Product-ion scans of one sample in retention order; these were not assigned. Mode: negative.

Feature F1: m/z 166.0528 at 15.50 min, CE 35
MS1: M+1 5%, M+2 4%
| m/z | rel. int. |
|---|---|
| 56.9943 | 2 |
| 60.9916 | 4 |
| 68.9942 | 13 |
| 79.9557 | 33 |
| 80.9636 | 3 |
| 122.0314 | 1 |
| 122.9659 | 14 |
| 140.9764 | 8 |
| 166.0527 | 100 |

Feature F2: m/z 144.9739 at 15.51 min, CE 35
| m/z | rel. int. |
|---|---|
| 56.9943 | 100 |
| 60.9917 | 14 |
| 83.0485 | 7 |
| 99.0413 | 3 |
| 100.9840 | 16 |
| 101.0591 | 7 |
| 118.8416 | 2 |

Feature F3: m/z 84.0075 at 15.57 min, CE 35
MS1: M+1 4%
| m/z | rel. int. |
|---|---|
| 51.1233 | 73 |
| 52.5402 | 67 |
| 56.5462 | 73 |
| 59.8545 | 100 |
| 64.1575 | 73 |
| 72.3204 | 78 |

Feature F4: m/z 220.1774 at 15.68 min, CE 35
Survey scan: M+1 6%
| m/z | rel. int. |
|---|---|
| 56.9943 | 2 |
| 71.0039 | 1 |
| 72.9682 | 2 |
| 78.9576 | 4 |
| 154.9461 | 2 |
| 154.9584 | 2 |
| 194.9646 | 2 |
| 220.1776 | 100 |

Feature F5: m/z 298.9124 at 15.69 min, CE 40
| m/z | rel. int. |
|---|---|
| 78.9573 | 13 |
| 101.8632 | 8 |
| 146.9468 | 9 |
| 214.9126 | 36 |
| 232.9226 | 17 |
| 280.9019 | 100 |
| 298.9139 | 13 |

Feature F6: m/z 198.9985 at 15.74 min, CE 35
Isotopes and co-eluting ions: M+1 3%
| m/z | rel. int. |
|---|---|
| 58.9923 | 23 |
| 68.9942 | 27 |
| 78.9573 | 3 |
| 128.9952 | 100 |
| 130.9909 | 2 |
| 146.9859 | 15 |
| 154.9584 | 11 |
| 180.9547 | 2 |

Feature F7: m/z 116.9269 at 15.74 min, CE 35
| m/z | rel. int. |
|---|---|
| 59.0123 | 2 |
| 60.9916 | 53 |
| 72.9681 | 23 |
| 73.0278 | 14 |
| 75.9569 | 2 |
| 99.9241 | 19 |
| 116.9269 | 100 |

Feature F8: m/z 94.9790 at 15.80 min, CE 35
| m/z | rel. int. |
|---|---|
| 76.9684 | 100 |
| 94.9790 | 61 |

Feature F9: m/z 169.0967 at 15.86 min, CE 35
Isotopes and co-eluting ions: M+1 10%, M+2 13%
| m/z | rel. int. |
|---|---|
| 52.0041 | 5 |
| 70.8899 | 6 |
| 125.0950 | 12 |
| 142.1220 | 8 |
| 169.0966 | 100 |

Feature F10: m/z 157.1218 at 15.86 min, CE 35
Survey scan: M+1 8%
| m/z | rel. int. |
|---|---|
| 59.9870 | 2 |
| 74.0231 | 4 |
| 78.9572 | 4 |
| 94.9911 | 3 |
| 100.0390 | 3 |
| 113.0586 | 5 |
| 118.9170 | 3 |
| 134.9712 | 7 |
| 157.1218 | 100 |

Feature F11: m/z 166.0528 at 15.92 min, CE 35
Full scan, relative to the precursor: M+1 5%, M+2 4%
| m/z | rel. int. |
|---|---|
| 56.9942 | 2 |
| 60.9916 | 7 |
| 68.9942 | 14 |
| 79.9557 | 36 |
| 80.9636 | 3 |
| 96.9866 | 1 |
| 122.0310 | 1 |
| 122.9658 | 25 |
| 140.9764 | 12 |
| 166.0526 | 100 |

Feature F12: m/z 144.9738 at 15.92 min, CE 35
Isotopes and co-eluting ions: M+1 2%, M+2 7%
| m/z | rel. int. |
|---|---|
| 56.9943 | 100 |
| 60.9916 | 12 |
| 83.0486 | 3 |
| 99.0412 | 4 |
| 100.9839 | 18 |
| 101.0591 | 4 |

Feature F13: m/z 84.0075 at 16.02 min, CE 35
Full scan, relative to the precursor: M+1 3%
| m/z | rel. int. |
|---|---|
| 61.1049 | 77 |
| 65.9028 | 88 |
| 69.0682 | 92 |
| 71.6363 | 86 |
| 73.6629 | 100 |
| 76.4478 | 96 |

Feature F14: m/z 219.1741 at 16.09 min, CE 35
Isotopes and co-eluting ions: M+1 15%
| m/z | rel. int. |
|---|---|
| 219.0897 | 1 |
| 219.1399 | 1 |
| 219.1487 | 1 |
| 219.1742 | 100 |
| 219.2187 | 1 |
| 219.2698 | 1 |

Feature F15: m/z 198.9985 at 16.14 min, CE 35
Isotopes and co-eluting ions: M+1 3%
| m/z | rel. int. |
|---|---|
| 58.9923 | 22 |
| 68.9942 | 27 |
| 128.9952 | 100 |
| 130.9905 | 2 |
| 146.9860 | 14 |

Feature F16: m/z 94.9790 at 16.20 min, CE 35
| m/z | rel. int. |
|---|---|
| 76.9684 | 100 |
| 94.9790 | 58 |

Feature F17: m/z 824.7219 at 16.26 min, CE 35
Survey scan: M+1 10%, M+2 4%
| m/z | rel. int. |
|---|---|
| 80.0128 | 12 |
| 85.9007 | 14 |
| 89.0565 | 12 |
| 188.9376 | 30 |
| 196.7961 | 14 |
| 308.2960 | 13 |
| 400.8642 | 18 |
| 506.8292 | 39 |
| 612.7949 | 100 |
| 718.7565 | 31 |

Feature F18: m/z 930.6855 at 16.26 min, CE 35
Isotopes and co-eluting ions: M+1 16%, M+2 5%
| m/z | rel. int. |
|---|---|
| 69.0455 | 20 |
| 166.0532 | 26 |
| 188.9378 | 32 |
| 285.1535 | 21 |
| 374.8877 | 22 |
| 400.8674 | 32 |
| 438.2094 | 26 |
| 612.7905 | 61 |
| 627.2374 | 23 |
| 718.7568 | 100 |
| 824.7139 | 30 |
| 880.0342 | 26 |

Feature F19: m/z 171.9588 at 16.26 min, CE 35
| m/z | rel. int. |
|---|---|
| 65.9945 | 32 |
| 146.8705 | 7 |
| 154.9458 | 100 |
| 154.9584 | 47 |

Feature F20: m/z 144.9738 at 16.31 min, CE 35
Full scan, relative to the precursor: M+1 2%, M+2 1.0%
| m/z | rel. int. |
|---|---|
| 56.9943 | 100 |
| 60.9915 | 15 |
| 99.0410 | 2 |
| 100.9839 | 20 |

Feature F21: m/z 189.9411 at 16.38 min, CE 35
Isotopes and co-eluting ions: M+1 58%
| m/z | rel. int. |
|---|---|
| 56.9943 | 78 |
| 59.9837 | 6 |
| 60.9872 | 6 |
| 99.0410 | 3 |
| 114.9633 | 7 |
| 115.9667 | 7 |
| 162.9582 | 3 |
| 163.9619 | 2 |
| 189.9412 | 100 |

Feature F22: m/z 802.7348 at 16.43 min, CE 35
| m/z | rel. int. |
|---|---|
| 75.8830 | 80 |
| 113.8941 | 100 |
| 128.8706 | 76 |
| 188.9370 | 96 |
| 200.1440 | 85 |
| 249.7224 | 85 |
| 310.1767 | 97 |
| 358.1851 | 88 |
| 435.9840 | 88 |
| 458.1598 | 87 |
| 486.8141 | 87 |
| 592.5733 | 95 |
| 627.8698 | 96 |

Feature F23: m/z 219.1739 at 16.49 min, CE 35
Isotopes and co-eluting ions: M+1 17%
| m/z | rel. int. |
|---|---|
| 219.0851 | 1 |
| 219.1394 | 2 |
| 219.1742 | 100 |
| 219.2195 | 1 |
| 219.2520 | 1 |

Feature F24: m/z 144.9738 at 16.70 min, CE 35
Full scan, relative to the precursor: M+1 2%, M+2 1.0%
| m/z | rel. int. |
|---|---|
| 56.9943 | 100 |
| 60.9916 | 15 |
| 100.9840 | 21 |

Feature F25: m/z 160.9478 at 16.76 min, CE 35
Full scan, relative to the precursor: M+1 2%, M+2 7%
| m/z | rel. int. |
|---|---|
| 60.9916 | 100 |
| 72.9682 | 66 |
| 116.9580 | 14 |

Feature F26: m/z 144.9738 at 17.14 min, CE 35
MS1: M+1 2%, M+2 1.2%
| m/z | rel. int. |
|---|---|
| 56.9943 | 100 |
| 60.9916 | 13 |
| 99.0409 | 2 |
| 100.9840 | 18 |

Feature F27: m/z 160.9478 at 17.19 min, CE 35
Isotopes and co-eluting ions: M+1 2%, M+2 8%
| m/z | rel. int. |
|---|---|
| 60.9916 | 100 |
| 72.9681 | 67 |
| 116.9579 | 13 |

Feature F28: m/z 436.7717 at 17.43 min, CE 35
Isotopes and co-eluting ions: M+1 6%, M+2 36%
| m/z | rel. int. |
|---|---|
| 72.9682 | 3 |
| 236.8599 | 100 |
| 254.8706 | 3 |

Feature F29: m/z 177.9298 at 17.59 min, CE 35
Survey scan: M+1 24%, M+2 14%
| m/z | rel. int. |
|---|---|
| 60.2971 | 34 |
| 62.5184 | 46 |
| 69.8733 | 38 |
| 76.4853 | 35 |
| 78.7308 | 41 |
| 80.3456 | 48 |
| 85.1438 | 40 |
| 89.8280 | 46 |
| 91.2413 | 100 |
| 94.9917 | 41 |
| 106.3798 | 53 |
| 146.1708 | 43 |
| 149.1769 | 39 |

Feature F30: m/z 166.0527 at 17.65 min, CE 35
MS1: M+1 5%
| m/z | rel. int. |
|---|---|
| 56.9943 | 2 |
| 60.9915 | 10 |
| 68.9942 | 35 |
| 79.9557 | 38 |
| 80.9636 | 2 |
| 108.9028 | 1 |
| 122.0311 | 2 |
| 122.9658 | 24 |
| 140.9764 | 15 |
| 166.0526 | 100 |

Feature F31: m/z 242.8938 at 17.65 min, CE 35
| m/z | rel. int. |
|---|---|
| 55.0184 | 4 |
| 60.9916 | 100 |
| 154.9138 | 55 |
| 172.9247 | 16 |
| 181.0450 | 4 |
| 198.9039 | 12 |
| 235.7290 | 4 |

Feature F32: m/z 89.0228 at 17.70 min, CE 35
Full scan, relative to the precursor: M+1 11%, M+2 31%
| m/z | rel. int. |
|---|---|
| 59.0031 | 2 |
| 59.0123 | 6 |
| 71.0124 | 4 |
| 89.0228 | 100 |

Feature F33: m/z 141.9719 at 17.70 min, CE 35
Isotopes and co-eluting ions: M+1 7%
| m/z | rel. int. |
|---|---|
| 50.4444 | 18 |
| 54.9392 | 18 |
| 57.7800 | 20 |
| 60.9916 | 59 |
| 68.5743 | 22 |
| 68.8649 | 20 |
| 70.7800 | 22 |
| 72.1676 | 21 |
| 91.2439 | 23 |
| 91.5206 | 20 |
| 97.9822 | 100 |

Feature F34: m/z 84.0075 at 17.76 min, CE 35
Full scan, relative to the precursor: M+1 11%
| m/z | rel. int. |
|---|---|
| 52.2267 | 88 |
| 59.7823 | 100 |

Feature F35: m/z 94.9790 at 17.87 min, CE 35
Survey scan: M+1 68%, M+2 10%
| m/z | rel. int. |
|---|---|
| 76.9684 | 100 |
| 94.9790 | 60 |

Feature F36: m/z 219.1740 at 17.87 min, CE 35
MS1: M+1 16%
| m/z | rel. int. |
|---|---|
| 60.9916 | 4 |
| 156.9122 | 1 |
| 219.1743 | 100 |

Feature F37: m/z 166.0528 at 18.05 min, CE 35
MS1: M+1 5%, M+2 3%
| m/z | rel. int. |
|---|---|
| 60.9915 | 1 |
| 68.9942 | 23 |
| 79.9352 | 1 |
| 79.9557 | 35 |
| 80.9634 | 3 |
| 122.0312 | 2 |
| 122.9658 | 3 |
| 140.9763 | 2 |
| 166.0526 | 100 |

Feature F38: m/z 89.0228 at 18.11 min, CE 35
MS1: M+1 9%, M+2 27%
| m/z | rel. int. |
|---|---|
| 59.0123 | 3 |
| 71.0124 | 3 |
| 73.0099 | 4 |
| 89.0228 | 100 |

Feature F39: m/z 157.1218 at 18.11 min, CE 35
| m/z | rel. int. |
|---|---|
| 56.9943 | 4 |
| 60.8872 | 3 |
| 60.9915 | 4 |
| 94.9795 | 5 |
| 113.0593 | 6 |
| 157.1219 | 100 |

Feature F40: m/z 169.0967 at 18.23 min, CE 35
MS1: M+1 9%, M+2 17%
| m/z | rel. int. |
|---|---|
| 68.8807 | 5 |
| 71.0122 | 8 |
| 125.0957 | 17 |
| 142.1225 | 6 |
| 142.1629 | 6 |
| 169.0967 | 100 |

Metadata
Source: Mus musculus
Instrument: Thermo Q Exactive Orbitrap
Preparation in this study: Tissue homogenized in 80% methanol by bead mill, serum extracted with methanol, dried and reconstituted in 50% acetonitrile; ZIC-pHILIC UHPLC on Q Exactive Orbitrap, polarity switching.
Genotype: Akita diabetic dam
Health: diabetic pregnancy (hyperglycemic)
Material: maternal serum
Treatment: 13C-glucose infusion of dam for 3 hours
Time: embryonic day 15
Study: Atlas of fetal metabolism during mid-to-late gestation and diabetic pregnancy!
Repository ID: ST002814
